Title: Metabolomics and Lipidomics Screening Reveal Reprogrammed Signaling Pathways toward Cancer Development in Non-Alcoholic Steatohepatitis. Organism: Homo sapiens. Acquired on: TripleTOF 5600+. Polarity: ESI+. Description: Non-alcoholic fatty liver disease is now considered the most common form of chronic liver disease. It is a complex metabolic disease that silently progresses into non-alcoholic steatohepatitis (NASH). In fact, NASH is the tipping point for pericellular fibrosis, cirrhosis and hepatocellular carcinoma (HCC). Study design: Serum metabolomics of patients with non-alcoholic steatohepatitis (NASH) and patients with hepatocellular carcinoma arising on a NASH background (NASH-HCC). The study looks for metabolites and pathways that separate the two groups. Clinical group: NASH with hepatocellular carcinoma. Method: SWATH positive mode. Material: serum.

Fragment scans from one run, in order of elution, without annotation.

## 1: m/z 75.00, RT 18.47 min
[53.0019,17]
[56.0480,6]
[57.0699,7]
[58.0307,8]
[59.0480,100]
[60.0492,8]
[61.0310,12]
[69.0441,14]
[70.0638,7]
[72.0770,7]

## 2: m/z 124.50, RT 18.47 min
[58.0658,49]
[59.0496,65]
[59.0728,22]
[65.0389,22]
[72.0821,18]
[73.0657,21]
[91.0545,19]
[118.0885,100]
[121.0325,20]
[122.0965,17]

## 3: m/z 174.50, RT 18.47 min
[73.0647,27]
[121.0273,25]
[135.0455,43]
[135.1008,26]
[149.0239,84]
[158.0966,27]
[158.1547,100]
[163.0389,26]
[163.1205,30]
[171.1061,34]

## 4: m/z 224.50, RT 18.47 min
[91.0516,32]
[93.0714,27]
[127.1108,23]
[145.1003,26]
[149.0235,100]
[159.0650,34]
[177.0535,21]
[205.1573,73]
[217.1037,21]
[220.1776,44]

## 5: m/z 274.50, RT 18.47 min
[57.0683,7]
[149.0213,100]
[150.0248,13]
[201.0462,3]
[205.0842,11]
[251.1946,3]
[256.2969,13]
[257.3020,3]
[270.2807,5]
[270.3151,8]

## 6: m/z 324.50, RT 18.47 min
[133.0909,23]
[147.0792,83]
[151.0965,32]
[277.2152,33]
[291.2495,72]
[303.2303,23]
[304.2979,100]
[305.3043,27]
[313.2364,30]
[317.2045,46]

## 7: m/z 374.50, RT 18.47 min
[89.0598,19]
[133.0876,34]
[149.0235,57]
[163.0769,25]
[195.1227,24]
[335.2807,100]
[355.2306,22]
[357.2680,21]
[363.2605,30]
[365.2766,28]

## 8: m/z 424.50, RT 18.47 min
[133.0873,24]
[279.2320,100]
[400.3441,33]
[407.2786,55]
[408.2858,26]
[409.2789,24]
[411.2963,23]
[415.2940,24]
[417.2586,98]
[418.2622,21]

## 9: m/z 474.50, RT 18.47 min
[279.2283,82]
[341.0179,95]
[429.0898,52]
[445.1191,78]
[451.2895,47]
[461.2836,100]
[463.3393,65]
[464.3042,60]
[465.3519,73]
[467.2758,94]

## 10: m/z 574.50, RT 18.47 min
[227.1994,33]
[553.3417,23]
[555.3473,47]
[556.3950,49]
[559.3847,42]
[561.3242,41]
[563.3361,24]
[565.3379,37]
[571.3423,100]
[572.3555,64]

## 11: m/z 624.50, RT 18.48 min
[133.0866,9]
[355.0702,20]
[603.4116,21]
[604.4012,12]
[610.1820,33]
[611.1852,18]
[612.1797,17]
[620.4380,100]
[621.4417,46]
[622.4418,21]

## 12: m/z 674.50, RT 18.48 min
[133.0863,5]
[600.4746,7]
[647.4323,16]
[648.4332,6]
[664.4641,100]
[665.3809,4]
[665.4670,42]
[666.4674,15]
[667.3996,5]
[669.4110,6]

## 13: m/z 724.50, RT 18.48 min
[133.0826,5]
[621.3957,7]
[644.4940,16]
[691.4654,13]
[692.4675,5]
[706.3783,5]
[708.4924,100]
[709.4121,5]
[709.4946,49]
[710.4844,19]

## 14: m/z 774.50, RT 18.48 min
[688.5303,16]
[735.4953,10]
[752.5189,100]
[753.4315,14]
[753.5205,61]
[754.5259,12]
[755.4593,13]
[758.2255,13]
[759.2275,14]
[761.2282,9]

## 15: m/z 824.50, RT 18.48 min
[546.3359,20]
[732.5527,43]
[802.5038,17]
[807.4500,17]
[811.5316,34]
[812.5251,24]
[813.5132,19]
[817.4789,100]
[818.4680,35]
[819.4916,25]

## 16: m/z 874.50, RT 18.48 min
[546.3318,28]
[776.5603,24]
[853.5308,44]
[854.4538,27]
[856.5777,37]
[858.5194,30]
[861.4952,100]
[863.5048,39]
[865.4989,25]
[871.4016,46]

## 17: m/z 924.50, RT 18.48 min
[798.3216,40]
[840.2029,54]
[902.3068,46]
[905.5391,44]
[906.2687,100]
[907.2795,38]
[908.0228,36]
[908.2875,69]
[920.5397,54]
[922.0065,69]

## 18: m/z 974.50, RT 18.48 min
[812.2994,48]
[950.5408,71]
[951.0073,52]
[955.6011,52]
[958.1369,100]
[958.4118,84]
[960.9414,55]
[961.4955,61]
[963.4999,50]
[972.5508,58]

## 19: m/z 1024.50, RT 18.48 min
[546.3298,54]
[946.1683,48]
[1001.5117,41]
[1002.4973,34]
[1007.5833,43]
[1008.9933,46]
[1009.5946,100]
[1010.7820,39]
[1011.4674,59]
[1022.4949,48]

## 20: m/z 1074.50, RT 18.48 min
[546.3293,58]
[1053.5721,80]
[1054.7374,70]
[1060.6639,100]
[1062.6190,73]
[1065.5087,97]
[1066.6423,67]
[1069.4268,81]
[1070.6311,60]
[1072.8330,61]

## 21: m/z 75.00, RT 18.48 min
[53.0009,10]
[53.0368,10]
[55.0528,6]
[59.0481,100]
[60.0476,11]
[61.0311,11]
[65.0364,7]
[69.0435,24]
[70.0640,10]
[72.0784,7]

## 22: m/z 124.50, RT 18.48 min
[58.0643,66]
[59.0496,34]
[65.0379,36]
[72.0808,19]
[73.0659,30]
[77.0378,23]
[91.0522,16]
[118.0866,100]
[121.0307,29]
[122.0947,22]

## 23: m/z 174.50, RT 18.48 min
[107.0485,20]
[135.0445,31]
[149.0233,63]
[151.1013,20]
[157.0892,19]
[158.0984,25]
[158.1527,100]
[162.1153,21]
[164.1397,25]
[170.0997,21]

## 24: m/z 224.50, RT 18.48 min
[57.0691,26]
[77.0372,22]
[91.0531,29]
[93.0677,31]
[133.0979,31]
[149.0229,100]
[159.0645,22]
[205.1574,98]
[217.1101,24]
[220.1813,34]

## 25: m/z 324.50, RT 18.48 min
[91.0533,23]
[147.0806,82]
[151.0991,33]
[277.2187,28]
[291.2509,65]
[303.2339,24]
[304.3033,100]
[305.3026,28]
[311.2515,27]
[317.2218,48]

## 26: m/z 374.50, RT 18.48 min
[89.0599,21]
[133.0876,26]
[149.0237,61]
[163.0765,32]
[335.2820,100]
[336.2924,23]
[355.0733,26]
[357.2740,26]
[365.2006,23]
[371.1134,21]

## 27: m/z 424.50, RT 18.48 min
[279.2336,86]
[400.3419,89]
[401.2043,26]
[401.3401,40]
[407.2798,79]
[408.2852,40]
[409.2936,40]
[411.2970,39]
[417.2590,100]
[419.2633,25]

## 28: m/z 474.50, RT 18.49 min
[279.2303,69]
[341.0162,74]
[445.1150,66]
[459.2962,40]
[461.2855,100]
[463.3314,87]
[464.3108,66]
[465.3587,39]
[467.2764,100]
[468.2925,40]

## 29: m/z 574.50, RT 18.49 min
[133.0845,31]
[447.2577,30]
[512.4144,36]
[555.3447,57]
[559.3867,69]
[560.3026,33]
[560.3868,29]
[561.3343,39]
[571.3397,100]
[572.3450,63]

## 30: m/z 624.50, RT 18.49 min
[341.3069,10]
[355.0710,22]
[603.4144,25]
[610.1842,33]
[611.1944,26]
[612.1804,18]
[620.4405,100]
[621.3625,10]
[621.4420,42]
[622.4420,20]

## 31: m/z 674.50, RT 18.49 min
[133.0855,5]
[277.2136,5]
[429.0909,6]
[600.4652,13]
[647.4342,19]
[657.3626,7]
[664.4631,100]
[665.4665,44]
[666.4662,18]
[669.4109,5]

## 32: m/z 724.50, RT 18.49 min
[621.4052,8]
[644.4888,14]
[645.5064,6]
[646.4885,6]
[691.4649,15]
[692.4603,7]
[708.4893,100]
[709.4962,50]
[710.4920,9]
[711.4564,9]

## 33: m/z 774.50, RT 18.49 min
[688.5176,20]
[751.4805,10]
[752.5139,100]
[753.5123,41]
[754.4637,10]
[756.4523,9]
[758.2155,16]
[759.2184,12]
[760.2170,12]
[770.4703,9]

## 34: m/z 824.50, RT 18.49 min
[546.3393,30]
[732.5557,56]
[807.5167,36]
[811.5009,42]
[812.3799,24]
[812.5100,42]
[813.5036,26]
[817.4802,100]
[818.4818,65]
[819.4747,31]

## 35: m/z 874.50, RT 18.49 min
[546.3295,48]
[548.3372,55]
[594.5472,54]
[658.4279,42]
[660.4625,47]
[776.5733,64]
[856.5524,48]
[861.4991,100]
[862.4957,42]
[871.4038,72]

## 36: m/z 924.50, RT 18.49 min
[690.3725,58]
[694.3764,87]
[754.3229,54]
[810.3324,59]
[905.5316,64]
[910.2399,100]
[911.2451,50]
[911.4038,50]
[918.5591,54]
[922.0160,71]

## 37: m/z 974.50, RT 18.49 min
[470.5768,48]
[546.3264,100]
[548.3148,50]
[838.2310,50]
[924.2255,53]
[952.4974,54]
[958.1569,85]
[959.9344,66]
[963.4556,78]
[965.4971,84]

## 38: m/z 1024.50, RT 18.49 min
[546.3385,96]
[1001.4438,45]
[1001.5222,40]
[1005.3745,37]
[1006.5059,58]
[1009.4902,100]
[1011.5423,47]
[1017.5552,74]
[1019.5982,58]
[1020.5950,71]

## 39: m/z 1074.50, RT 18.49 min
[530.3569,64]
[1053.5836,67]
[1054.6707,53]
[1055.5464,73]
[1056.7213,100]
[1061.5195,47]
[1061.6632,77]
[1063.5635,51]
[1066.6234,74]
[1067.5973,80]

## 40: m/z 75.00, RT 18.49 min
[53.0024,15]
[55.0534,5]
[59.0504,100]
[60.0816,8]
[61.0312,9]
[65.0382,5]
[69.0450,13]
[70.0638,11]
[72.0439,6]
[72.0800,6]

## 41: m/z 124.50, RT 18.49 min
[58.0653,100]
[59.0493,42]
[59.0735,23]
[65.0390,43]
[67.0554,16]
[72.0810,27]
[73.0648,29]
[77.0389,24]
[118.0870,80]
[121.0277,20]

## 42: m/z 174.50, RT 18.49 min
[73.0625,21]
[93.0647,28]
[121.0274,19]
[133.0638,18]
[135.0434,39]
[135.1018,23]
[149.0218,61]
[152.1410,18]
[158.1527,100]
[162.1101,26]

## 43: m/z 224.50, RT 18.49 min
[79.0527,17]
[91.0529,26]
[93.0673,16]
[119.0837,17]
[149.0213,52]
[159.0627,18]
[177.0557,16]
[177.1262,16]
[205.1570,100]
[220.1790,26]

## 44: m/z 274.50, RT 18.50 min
[57.0705,4]
[121.0291,4]
[133.0983,3]
[149.0240,100]
[150.0269,14]
[151.1106,3]
[201.0495,5]
[205.0864,9]
[256.3051,10]
[270.3138,8]

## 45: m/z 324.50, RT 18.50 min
[91.0546,19]
[147.0810,70]
[151.0978,29]
[163.0767,20]
[291.2530,53]
[304.3009,100]
[309.2363,23]
[313.2387,44]
[317.2087,34]
[321.2396,23]

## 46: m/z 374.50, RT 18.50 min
[129.0551,30]
[133.0878,31]
[149.0223,68]
[163.0758,45]
[335.2794,100]
[336.2798,30]
[355.2234,31]
[357.2672,35]
[361.2463,27]
[365.2065,27]

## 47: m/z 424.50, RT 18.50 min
[279.2324,73]
[400.3440,100]
[401.3443,54]
[407.2780,70]
[408.2923,42]
[409.2929,31]
[410.2987,21]
[411.2954,29]
[417.2599,70]
[421.2703,24]

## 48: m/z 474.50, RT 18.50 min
[279.2307,66]
[341.0182,98]
[429.0893,52]
[445.1165,86]
[451.3059,52]
[461.2879,94]
[463.3329,51]
[464.3105,81]
[465.3510,100]
[467.2726,91]

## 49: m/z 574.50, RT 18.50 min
[341.3035,38]
[553.3120,42]
[555.3333,58]
[556.4249,31]
[557.3888,33]
[559.3829,78]
[561.3123,47]
[563.3391,40]
[571.3439,100]
[572.3471,68]

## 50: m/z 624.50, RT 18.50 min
[355.0681,26]
[583.3168,12]
[603.4060,26]
[604.4131,12]
[610.1847,38]
[611.1833,23]
[612.1844,17]
[620.4357,100]
[621.4396,38]
[622.4435,21]

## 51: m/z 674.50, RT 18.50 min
[133.0849,6]
[429.0887,5]
[600.4709,7]
[616.1768,5]
[647.4352,17]
[664.4624,100]
[665.3861,8]
[665.4630,42]
[666.3895,5]
[666.4703,9]

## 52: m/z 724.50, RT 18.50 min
[277.2148,5]
[644.4859,13]
[645.4924,8]
[691.4622,17]
[692.4726,5]
[703.2924,6]
[708.4854,100]
[709.4895,52]
[710.4246,5]
[710.4921,14]

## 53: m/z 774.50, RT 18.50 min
[546.3318,14]
[688.5229,27]
[735.4883,14]
[752.5267,100]
[753.5195,73]
[754.5171,17]
[755.5217,15]
[758.2262,25]
[759.2352,18]
[760.2200,17]

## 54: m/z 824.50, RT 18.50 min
[546.3356,23]
[732.5500,36]
[733.5435,20]
[805.4446,21]
[807.4516,16]
[811.5058,44]
[812.5218,17]
[817.4654,100]
[818.4828,31]
[819.4727,25]

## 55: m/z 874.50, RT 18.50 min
[546.3400,76]
[547.3254,66]
[776.5743,88]
[777.5954,53]
[798.4931,66]
[851.5479,51]
[853.4803,48]
[861.4896,100]
[862.4879,80]
[863.4960,56]

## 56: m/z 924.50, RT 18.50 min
[546.3384,65]
[692.3704,81]
[824.2805,68]
[884.2393,67]
[901.5563,80]
[905.5393,93]
[906.5089,65]
[915.4222,62]
[918.6096,78]
[922.0072,100]

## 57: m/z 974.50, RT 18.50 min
[546.3260,69]
[902.1979,43]
[953.9264,44]
[954.5577,49]
[955.5234,40]
[958.4608,49]
[960.6863,51]
[961.5047,40]
[962.5356,47]
[967.5179,100]

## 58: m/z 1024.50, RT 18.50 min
[546.3231,84]
[1000.4576,78]
[1001.4832,68]
[1002.5143,92]
[1005.6330,71]
[1006.6000,85]
[1009.5510,71]
[1010.5252,100]
[1011.5858,75]
[1020.6293,64]

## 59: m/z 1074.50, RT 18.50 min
[546.3422,81]
[547.3235,58]
[1055.8984,51]
[1058.6166,100]
[1059.6603,58]
[1064.5322,58]
[1066.8070,64]
[1067.5281,58]
[1068.6022,52]
[1069.6826,52]

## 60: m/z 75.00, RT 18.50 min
[52.9998,17]
[53.0377,8]
[58.0633,8]
[59.0482,100]
[60.0791,9]
[61.0273,9]
[65.0396,5]
[69.0434,27]
[70.0630,12]
[73.0579,13]

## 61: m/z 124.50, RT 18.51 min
[58.0659,74]
[59.0501,37]
[59.0728,19]
[65.0392,33]
[72.0810,29]
[73.0642,33]
[79.0545,18]
[105.0707,18]
[118.0869,100]
[121.0303,17]

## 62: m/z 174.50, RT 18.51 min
[73.0646,23]
[107.0493,16]
[135.0443,33]
[149.0225,44]
[151.0987,17]
[157.0854,18]
[158.0952,16]
[158.1524,100]
[162.1092,22]
[163.1144,17]

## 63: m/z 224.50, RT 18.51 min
[93.0703,21]
[95.0859,19]
[112.8941,16]
[129.0689,17]
[145.1032,18]
[149.0253,100]
[159.0653,32]
[205.1550,26]
[217.1083,33]
[222.1122,25]

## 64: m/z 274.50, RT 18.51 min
[57.0700,4]
[121.0298,3]
[149.0241,100]
[150.0270,10]
[205.0866,8]
[221.1281,3]
[256.2617,3]
[256.3003,10]
[263.2430,3]
[270.3154,6]

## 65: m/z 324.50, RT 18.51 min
[147.0798,91]
[291.2430,75]
[297.2421,30]
[303.2409,29]
[304.2993,100]
[305.3081,28]
[313.2361,28]
[317.1143,30]
[317.2071,44]
[321.2404,29]

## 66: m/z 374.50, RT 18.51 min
[129.0558,27]
[130.0486,26]
[133.0824,31]
[147.0770,36]
[149.0213,71]
[163.0744,75]
[335.2750,100]
[336.2803,28]
[357.2620,41]
[363.2518,28]

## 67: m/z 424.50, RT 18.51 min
[279.2286,52]
[391.2800,23]
[400.3380,100]
[401.3414,60]
[407.2744,71]
[408.2828,43]
[409.2805,26]
[410.2954,21]
[411.2839,32]
[417.2567,33]

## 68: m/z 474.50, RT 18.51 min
[279.2298,66]
[341.0167,84]
[429.0877,56]
[445.1175,77]
[451.2935,63]
[461.2874,97]
[463.3328,45]
[464.3127,100]
[465.3520,47]
[467.2768,85]

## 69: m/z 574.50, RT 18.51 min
[341.3048,38]
[553.3127,48]
[555.3423,64]
[559.3803,96]
[560.3074,31]
[561.3223,41]
[565.3287,69]
[567.3304,31]
[571.3400,100]
[572.3483,57]

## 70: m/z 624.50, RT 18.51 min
[341.3018,11]
[355.0681,25]
[603.4077,22]
[604.4117,11]
[610.1830,34]
[611.1860,20]
[612.1774,17]
[620.4308,100]
[621.4349,40]
[622.4426,19]

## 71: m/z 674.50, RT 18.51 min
[133.0852,7]
[429.0895,6]
[600.4654,8]
[647.4266,23]
[648.4388,9]
[655.3493,7]
[664.4591,100]
[665.3976,9]
[665.4628,42]
[666.4538,16]

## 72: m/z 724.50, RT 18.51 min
[621.3900,7]
[644.4933,13]
[691.4626,15]
[707.3824,8]
[708.4933,100]
[709.4928,55]
[710.4963,15]
[711.5046,9]
[714.3134,10]
[718.4490,10]

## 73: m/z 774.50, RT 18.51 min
[688.5247,19]
[752.5187,100]
[753.5231,43]
[754.5032,12]
[757.4750,13]
[758.2160,20]
[759.2281,16]
[759.4037,14]
[760.2251,19]
[761.3843,12]

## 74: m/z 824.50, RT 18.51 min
[546.3336,27]
[732.5515,23]
[811.5252,57]
[813.5189,28]
[816.5189,24]
[817.4679,100]
[818.4827,39]
[819.4894,29]
[820.5455,24]
[821.4807,23]

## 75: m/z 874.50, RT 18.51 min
[546.3350,66]
[676.3969,49]
[776.5778,49]
[855.5513,59]
[857.4094,51]
[861.4871,65]
[862.5769,70]
[864.6108,59]
[865.5925,52]
[871.3981,100]

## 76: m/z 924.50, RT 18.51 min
[750.3405,50]
[903.5756,55]
[905.5249,100]
[906.2601,52]
[906.5091,76]
[908.2529,52]
[915.4964,57]
[917.4041,67]
[921.5109,76]
[922.0000,89]

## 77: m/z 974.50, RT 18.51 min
[546.3318,100]
[953.4863,53]
[958.1561,44]
[960.5624,47]
[961.4872,42]
[963.5582,56]
[964.3445,42]
[966.1952,79]
[969.5615,42]
[971.5313,42]

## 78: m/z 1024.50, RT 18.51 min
[546.3376,87]
[686.4349,67]
[812.3227,57]
[1002.5035,81]
[1012.9282,69]
[1013.5530,91]
[1016.9349,82]
[1019.4243,100]
[1020.5945,64]
[1020.8903,69]

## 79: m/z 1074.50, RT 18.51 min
[546.3281,72]
[1052.5190,68]
[1056.8302,68]
[1063.3236,63]
[1068.3760,64]
[1068.5237,64]
[1069.6227,64]
[1071.4290,96]
[1071.6217,100]
[1072.6824,69]

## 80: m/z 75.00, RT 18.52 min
[53.0005,14]
[53.0368,11]
[55.0513,7]
[58.0614,7]
[59.0483,100]
[60.0487,7]
[61.0306,9]
[69.0439,27]
[70.0632,11]
[72.0436,5]

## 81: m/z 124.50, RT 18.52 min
[58.0642,81]
[59.0477,41]
[59.0718,19]
[65.0374,20]
[72.0792,19]
[73.0638,37]
[91.0508,16]
[118.0847,100]
[119.0867,16]
[122.0943,23]

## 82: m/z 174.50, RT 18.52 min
[73.0647,21]
[135.0459,29]
[135.1078,19]
[149.0239,59]
[158.0981,18]
[158.1546,100]
[159.1577,20]
[162.1145,26]
[163.1238,18]
[170.1013,18]

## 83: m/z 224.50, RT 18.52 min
[141.0019,17]
[149.0240,80]
[159.0659,34]
[205.1585,100]
[206.1637,25]
[207.1677,24]
[217.1064,25]
[219.1750,29]
[220.1814,51]
[222.1124,26]

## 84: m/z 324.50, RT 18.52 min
[112.8931,38]
[133.0909,30]
[147.0776,93]
[163.0748,38]
[291.2475,58]
[295.2267,27]
[303.2292,39]
[304.2967,100]
[305.3040,29]
[317.2047,33]

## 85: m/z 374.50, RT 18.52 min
[85.0279,39]
[129.0578,27]
[133.0866,31]
[147.0779,37]
[149.0216,100]
[163.0751,93]
[335.2782,98]
[355.0718,31]
[365.1436,31]
[365.2872,29]

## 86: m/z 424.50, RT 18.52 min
[85.0271,14]
[279.2307,37]
[400.3420,100]
[401.3410,41]
[402.3492,12]
[407.2799,26]
[408.2859,22]
[409.2912,15]
[415.2677,13]
[417.2507,33]

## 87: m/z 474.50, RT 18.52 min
[279.2336,63]
[341.0189,100]
[429.0874,62]
[445.1142,95]
[451.2953,46]
[461.2866,81]
[463.3407,50]
[464.3143,92]
[465.3448,81]
[467.2680,91]

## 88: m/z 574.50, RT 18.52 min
[341.3021,49]
[553.3155,94]
[554.3233,36]
[555.3330,41]
[559.3819,100]
[561.3143,47]
[563.3384,40]
[565.3499,32]
[571.3400,81]
[572.3425,40]

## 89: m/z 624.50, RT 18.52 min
[341.3036,20]
[355.0660,24]
[583.3170,13]
[603.4064,28]
[610.1839,38]
[611.1796,27]
[612.1790,23]
[620.4329,100]
[621.4355,54]
[622.4428,22]

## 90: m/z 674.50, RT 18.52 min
[341.0186,5]
[429.0866,8]
[600.4716,7]
[647.4361,15]
[648.4430,7]
[663.3986,6]
[664.4632,100]
[665.4651,39]
[666.4717,10]
[669.4031,6]

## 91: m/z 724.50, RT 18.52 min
[621.3906,7]
[644.5007,8]
[691.4717,9]
[701.3715,10]
[708.4924,100]
[709.4316,12]
[709.4949,39]
[710.4305,7]
[710.4978,9]
[718.5521,7]

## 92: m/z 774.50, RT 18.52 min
[752.5189,100]
[753.5207,68]
[754.5202,17]
[758.2216,27]
[759.2220,21]
[760.2236,30]
[761.2336,16]
[767.4066,17]
[768.4813,17]
[772.4238,15]

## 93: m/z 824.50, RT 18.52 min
[548.3233,18]
[732.5486,34]
[733.5496,17]
[802.3928,19]
[806.5483,18]
[811.5211,47]
[812.5110,37]
[817.4698,100]
[818.4545,35]
[819.4467,24]

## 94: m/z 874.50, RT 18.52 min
[546.3378,100]
[558.2661,46]
[776.5722,41]
[852.5509,43]
[855.5071,43]
[856.5109,72]
[861.5186,58]
[862.5610,81]
[863.6111,60]
[867.5438,48]

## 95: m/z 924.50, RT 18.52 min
[546.3269,63]
[766.3338,64]
[906.2535,77]
[907.2538,75]
[909.5123,67]
[911.3211,86]
[912.5768,56]
[920.4451,84]
[922.0231,100]
[922.5804,50]

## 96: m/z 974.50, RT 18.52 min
[546.3383,100]
[690.4073,53]
[953.5461,72]
[957.4457,57]
[960.1536,70]
[960.4554,75]
[962.6226,60]
[964.5432,90]
[965.5445,60]
[972.1533,65]

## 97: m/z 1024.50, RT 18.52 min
[546.3343,100]
[548.3229,49]
[958.1615,57]
[1001.5035,69]
[1002.5056,58]
[1002.6493,49]
[1006.6517,61]
[1007.6283,54]
[1008.6040,57]
[1013.4250,54]

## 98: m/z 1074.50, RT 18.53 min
[530.3444,29]
[546.3325,100]
[1050.7021,33]
[1051.7776,33]
[1053.6061,33]
[1057.5114,43]
[1060.5531,38]
[1068.3406,43]
[1069.6545,67]
[1072.3047,36]

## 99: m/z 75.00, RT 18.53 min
[53.0021,17]
[53.0379,8]
[53.9940,4]
[58.0655,7]
[59.0489,100]
[60.0549,7]
[60.0789,7]
[65.0368,5]
[69.0434,19]
[70.0645,9]

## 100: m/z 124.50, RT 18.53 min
[58.0653,42]
[59.0490,36]
[65.0378,16]
[72.0804,19]
[73.0632,22]
[91.0548,27]
[108.0803,15]
[118.0853,100]
[121.0304,19]
[122.0959,19]

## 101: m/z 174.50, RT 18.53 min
[73.0653,18]
[91.0556,20]
[133.0669,24]
[135.0464,32]
[135.1043,26]
[149.0243,52]
[158.1038,18]
[158.1555,100]
[162.1147,25]
[163.0412,20]

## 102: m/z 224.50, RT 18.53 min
[149.0219,70]
[159.0672,24]
[177.1240,17]
[205.1593,100]
[206.1609,19]
[207.1665,16]
[213.1655,17]
[219.1732,15]
[220.1799,32]
[222.1096,15]

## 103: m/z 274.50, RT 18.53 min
[57.0697,5]
[121.0267,4]
[133.0992,4]
[149.0235,100]
[150.0267,11]
[205.0869,10]
[253.2175,4]
[256.3015,13]
[259.2031,4]
[270.3144,14]

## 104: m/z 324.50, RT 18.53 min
[147.0800,87]
[163.0761,38]
[279.2310,27]
[291.2483,49]
[303.2357,25]
[304.2998,100]
[309.1961,34]
[317.1197,26]
[317.2098,42]
[321.2365,39]

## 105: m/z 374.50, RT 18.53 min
[85.0294,39]
[129.0577,32]
[133.0890,29]
[147.0775,27]
[149.0242,96]
[163.0773,100]
[335.2833,60]
[341.2686,30]
[365.1426,27]
[365.2728,28]

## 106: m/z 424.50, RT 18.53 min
[185.1194,25]
[279.2344,40]
[391.2895,15]
[400.3457,100]
[401.3469,53]
[407.2835,33]
[408.2900,18]
[409.2949,17]
[415.2769,17]
[417.2668,25]

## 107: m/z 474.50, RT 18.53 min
[279.2319,56]
[341.0187,93]
[429.0905,73]
[445.1223,98]
[446.1309,57]
[451.3117,57]
[461.2897,66]
[464.3174,91]
[465.3486,73]
[467.2781,100]

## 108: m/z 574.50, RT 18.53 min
[341.3050,53]
[553.3106,100]
[555.3266,67]
[556.3627,37]
[559.3851,70]
[561.3127,39]
[563.3353,40]
[565.3129,27]
[571.3369,55]
[572.3464,35]

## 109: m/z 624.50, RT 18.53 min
[341.3046,20]
[355.0733,25]
[603.4099,22]
[604.4171,13]
[610.1859,35]
[611.1910,26]
[612.1882,20]
[620.4398,100]
[621.4412,44]
[622.4410,18]

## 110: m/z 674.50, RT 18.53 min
[429.0921,10]
[647.4421,17]
[648.4422,11]
[657.3704,9]
[659.4003,9]
[664.4667,100]
[665.3942,10]
[665.4695,51]
[666.4736,12]
[669.4135,8]

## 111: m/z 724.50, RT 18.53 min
[644.5031,11]
[691.4622,13]
[707.4766,10]
[708.4883,100]
[709.4310,15]
[709.5003,54]
[710.4880,11]
[712.4807,8]
[713.4410,8]
[720.4125,9]

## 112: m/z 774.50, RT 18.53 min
[688.5088,25]
[751.4484,22]
[752.5019,100]
[753.5092,43]
[756.4704,19]
[758.2188,34]
[759.2097,23]
[760.2317,20]
[761.2097,24]
[764.4922,19]

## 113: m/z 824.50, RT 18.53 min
[546.3402,44]
[547.3470,35]
[732.5511,55]
[803.3773,40]
[807.3546,42]
[808.4957,33]
[810.5061,35]
[811.5165,68]
[817.4667,100]
[818.4678,52]

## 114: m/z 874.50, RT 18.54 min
[546.3344,63]
[600.4787,38]
[652.5256,48]
[850.6022,77]
[852.4576,45]
[853.3783,40]
[861.4797,82]
[862.6108,100]
[864.6141,55]
[866.4980,57]

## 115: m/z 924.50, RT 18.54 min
[546.3312,45]
[692.3804,65]
[901.5200,94]
[902.4363,36]
[905.5514,100]
[906.2839,45]
[907.2693,38]
[910.2500,49]
[910.4418,40]
[921.9950,53]

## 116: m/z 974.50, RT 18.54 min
[546.3283,95]
[547.3369,49]
[678.3931,43]
[768.2939,48]
[955.5277,100]
[956.5378,44]
[957.4478,44]
[961.9919,47]
[962.1453,45]
[963.5264,49]

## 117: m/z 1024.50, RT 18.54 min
[546.3337,100]
[548.3030,48]
[936.7332,43]
[948.1788,62]
[1000.4766,99]
[1002.4796,51]
[1007.5781,48]
[1010.5684,90]
[1011.4247,77]
[1022.5410,52]

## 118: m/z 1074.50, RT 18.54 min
[530.3644,57]
[546.3279,100]
[1052.9375,54]
[1053.5920,71]
[1056.3004,71]
[1063.6230,48]
[1067.5190,54]
[1068.5769,88]
[1070.5620,54]
[1070.8577,74]
